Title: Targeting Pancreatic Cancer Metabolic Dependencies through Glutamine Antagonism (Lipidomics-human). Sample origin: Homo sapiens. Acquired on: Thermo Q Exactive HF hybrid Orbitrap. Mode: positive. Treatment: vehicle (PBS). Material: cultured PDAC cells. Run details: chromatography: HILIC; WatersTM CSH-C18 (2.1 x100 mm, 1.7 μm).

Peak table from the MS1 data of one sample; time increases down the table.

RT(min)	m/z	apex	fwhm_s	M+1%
7.37	278.065	2.5e4	18	-
7.37	243.141	2.3e4	7	-
7.37	347.091	2.1e4	10	-
7.37	121.516	2.0e4	18	-
7.39	139.149	1.2e5	13	-
7.39	94.066	1.1e5	37	-
7.39	184.003	7.7e4	13	-
7.39	121.527	7.3e4	9	-
7.39	259.180	4.7e4	20	-
7.39	225.030	2.8e4	16	-
7.39	296.052	2.6e4	15	-
7.39	210.079	2.5e4	18	-
7.39	364.151	2.0e4	18	-
7.39	362.051	1.9e4	13	-
7.42	86.111	1.5e5	10	-
7.42	121.482	8.1e4	13	-
7.42	77.751	5.8e4	15	-
7.42	121.504	5.7e4	12	-
7.42	154.084	4.7e4	15	-
7.42	127.123	4.4e4	23	-
7.42	342.169	3.9e4	14	-
7.42	259.177	3.9e4	19	-
7.42	217.068	3.5e4	13	-
7.42	152.045	3.1e4	20	-
7.42	274.070	2.9e4	12	-
7.42	258.095	2.4e4	21	-
7.42	231.074	2.2e4	11	-
7.42	168.025	2.1e4	12	-
7.44	139.089	1.4e5	16	-
7.44	297.059	1.0e5	19	14
7.44	422.137	8.2e4	64	-
7.44	107.967	7.3e4	14	-
7.44	121.482	6.9e4	12	-
7.44	198.087	6.2e4	16	-
7.44	259.028	5.1e4	18	-
7.44	486.016	4.6e4	5	-
7.44	77.785	4.5e4	14	-
7.44	141.123	4.3e4	13	-
7.44	173.129	3.3e4	17	-
7.44	349.186	2.5e4	14	-
